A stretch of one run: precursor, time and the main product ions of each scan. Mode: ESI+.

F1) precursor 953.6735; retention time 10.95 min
| m/z | rel. int. |
|---|---|
| 953.6752 | 100 |

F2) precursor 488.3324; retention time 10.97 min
| m/z | rel. int. |
|---|---|
| 177.1088 | 7 |
| 333.1887 | 6 |
| 421.2350 | 7 |
| 481.2611 | 10 |
| 488.3315 | 100 |

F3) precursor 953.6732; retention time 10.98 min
| m/z | rel. int. |
|---|---|
| 953.6725 | 100 |

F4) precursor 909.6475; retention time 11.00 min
| m/z | rel. int. |
|---|---|
| 133.0859 | 1 |
| 909.6468 | 100 |

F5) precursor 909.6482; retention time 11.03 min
| m/z | rel. int. |
|---|---|
| 821.5947 | 3 |
| 909.6475 | 100 |

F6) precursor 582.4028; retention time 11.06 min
| m/z | rel. int. |
|---|---|
| 171.1388 | 4 |
| 173.1504 | 5 |
| 253.2145 | 3 |
| 579.4851 | 6 |
| 582.4017 | 100 |

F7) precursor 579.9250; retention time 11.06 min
| m/z | rel. int. |
|---|---|
| 253.2225 | 100 |

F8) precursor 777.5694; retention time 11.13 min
| m/z | rel. int. |
|---|---|
| 133.0878 | 1 |
| 177.1149 | 1 |
| 184.0724 | 1 |
| 777.5682 | 100 |

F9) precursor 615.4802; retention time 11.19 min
| m/z | rel. int. |
|---|---|
| 255.2327 | 11 |
| 256.2345 | 3 |
| 283.2628 | 13 |
| 284.2656 | 8 |
| 612.5453 | 6 |
| 613.5458 | 8 |
| 615.4803 | 100 |

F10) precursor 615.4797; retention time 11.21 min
| m/z | rel. int. |
|---|---|
| 255.2328 | 14 |
| 283.2640 | 20 |
| 284.2654 | 6 |
| 613.5579 | 5 |
| 615.4810 | 100 |

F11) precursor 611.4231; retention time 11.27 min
| m/z | rel. int. |
|---|---|
| 255.2319 | 15 |
| 256.2371 | 4 |
| 281.2467 | 4 |
| 283.2623 | 13 |
| 284.2657 | 5 |
| 309.2802 | 11 |
| 310.2818 | 4 |
| 608.5618 | 7 |
| 609.5596 | 6 |
| 611.4224 | 100 |

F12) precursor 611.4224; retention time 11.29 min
| m/z | rel. int. |
|---|---|
| 173.1548 | 4 |
| 255.2307 | 15 |
| 256.2366 | 5 |
| 281.2459 | 7 |
| 283.2623 | 9 |
| 309.2788 | 12 |
| 310.2819 | 7 |
| 608.5555 | 5 |
| 609.5576 | 4 |
| 611.4221 | 100 |

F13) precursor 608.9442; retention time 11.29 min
| m/z | rel. int. |
|---|---|
| 173.1529 | 25 |
| 174.1510 | 10 |
| 255.2310 | 100 |
| 256.2372 | 19 |
| 281.2481 | 35 |
| 282.2498 | 11 |
| 283.2624 | 43 |
| 284.2648 | 11 |
| 309.2773 | 67 |
| 310.2862 | 17 |

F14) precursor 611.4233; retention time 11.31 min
| m/z | rel. int. |
|---|---|
| 255.2321 | 29 |
| 256.2356 | 9 |
| 281.2471 | 15 |
| 282.2512 | 7 |
| 283.2638 | 15 |
| 309.2788 | 25 |
| 310.2830 | 8 |
| 608.5589 | 16 |
| 609.5634 | 10 |
| 611.4228 | 100 |

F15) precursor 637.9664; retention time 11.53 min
| m/z | rel. int. |
|---|---|
| 173.1535 | 41 |
| 281.2480 | 27 |
| 282.2515 | 16 |
| 283.2639 | 100 |
| 284.2662 | 46 |
| 307.2626 | 56 |
| 308.2675 | 32 |
| 309.2776 | 37 |
| 634.5779 | 26 |
| 635.5787 | 49 |

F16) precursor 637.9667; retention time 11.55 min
| m/z | rel. int. |
|---|---|
| 173.1531 | 55 |
| 281.2485 | 60 |
| 283.2643 | 100 |
| 284.2686 | 85 |
| 307.2653 | 65 |
| 308.2690 | 32 |
| 309.2783 | 41 |
| 310.2818 | 29 |
| 634.5740 | 36 |
| 635.5809 | 51 |

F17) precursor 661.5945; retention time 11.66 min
| m/z | rel. int. |
|---|---|
| 283.2646 | 9 |
| 305.2456 | 12 |
| 307.2632 | 53 |
| 308.2672 | 16 |
| 309.2794 | 100 |
| 310.2812 | 21 |
| 311.2954 | 31 |
| 312.2946 | 12 |
| 659.4996 | 9 |
| 661.5967 | 33 |

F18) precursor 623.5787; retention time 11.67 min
| m/z | rel. int. |
|---|---|
| 269.2484 | 100 |
| 270.2504 | 22 |
| 281.2474 | 18 |
| 283.2643 | 68 |
| 295.2638 | 51 |
| 296.2681 | 12 |
| 297.2807 | 22 |
| 309.2788 | 81 |
| 310.2849 | 15 |
| 623.5751 | 33 |

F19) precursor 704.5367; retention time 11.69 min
| m/z | rel. int. |
|---|---|
| 283.2657 | 13 |
| 704.5366 | 100 |

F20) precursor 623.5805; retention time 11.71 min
| m/z | rel. int. |
|---|---|
| 269.2487 | 100 |
| 281.2484 | 18 |
| 283.2639 | 61 |
| 284.2661 | 16 |
| 295.2635 | 61 |
| 296.2692 | 17 |
| 297.2810 | 29 |
| 309.2799 | 85 |
| 310.2842 | 21 |
| 623.5829 | 29 |

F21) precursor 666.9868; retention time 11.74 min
| m/z | rel. int. |
|---|---|
| 173.1547 | 36 |
| 283.2635 | 92 |
| 284.2696 | 33 |
| 309.2795 | 100 |
| 310.2830 | 20 |
| 311.2925 | 38 |
| 371.2398 | 12 |

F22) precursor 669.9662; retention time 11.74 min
| m/z | rel. int. |
|---|---|
| 173.1532 | 8 |
| 283.2643 | 24 |
| 284.2664 | 6 |
| 309.2809 | 13 |
| 310.2816 | 9 |
| 311.2939 | 10 |
| 667.6110 | 7 |
| 669.9669 | 100 |

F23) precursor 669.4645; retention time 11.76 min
| m/z | rel. int. |
|---|---|
| 173.1523 | 4 |
| 283.2637 | 13 |
| 284.2702 | 6 |
| 309.2792 | 16 |
| 310.2841 | 5 |
| 311.2932 | 7 |
| 312.2975 | 2 |
| 666.6053 | 7 |
| 667.6125 | 4 |
| 669.4648 | 100 |

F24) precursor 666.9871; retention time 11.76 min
| m/z | rel. int. |
|---|---|
| 115.1125 | 24 |
| 117.0879 | 11 |
| 173.1533 | 44 |
| 185.1361 | 18 |
| 231.1946 | 19 |
| 283.2638 | 100 |
| 284.2653 | 22 |
| 309.2790 | 73 |
| 310.2831 | 33 |
| 311.2934 | 32 |

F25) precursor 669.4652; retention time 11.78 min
| m/z | rel. int. |
|---|---|
| 115.1098 | 3 |
| 173.1531 | 6 |
| 283.2634 | 8 |
| 284.2664 | 5 |
| 309.2781 | 8 |
| 311.2935 | 5 |
| 429.2859 | 3 |
| 666.6006 | 3 |
| 667.6071 | 3 |
| 669.4645 | 100 |

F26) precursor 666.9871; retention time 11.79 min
| m/z | rel. int. |
|---|---|
| 115.1109 | 40 |
| 117.0921 | 15 |
| 173.1538 | 61 |
| 174.1569 | 17 |
| 231.1986 | 23 |
| 283.2639 | 100 |
| 284.2656 | 22 |
| 309.2785 | 88 |
| 311.2922 | 52 |
| 664.5526 | 16 |

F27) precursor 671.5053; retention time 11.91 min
| m/z | rel. int. |
|---|---|
| 387.2378 | 5 |
| 669.4672 | 54 |
| 669.9657 | 25 |
| 671.5058 | 100 |

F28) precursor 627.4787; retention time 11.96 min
| m/z | rel. int. |
|---|---|
| 625.4163 | 5 |
| 627.4797 | 100 |

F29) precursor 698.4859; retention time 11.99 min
| m/z | rel. int. |
|---|---|
| 173.1539 | 9 |
| 309.2796 | 5 |
| 698.4863 | 100 |

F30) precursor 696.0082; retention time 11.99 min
| m/z | rel. int. |
|---|---|
| 173.1538 | 100 |
| 214.1516 | 69 |
| 231.1970 | 72 |

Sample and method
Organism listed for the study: Homo sapiens
MS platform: maXis
Sample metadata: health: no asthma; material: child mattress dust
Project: Mattress Dust
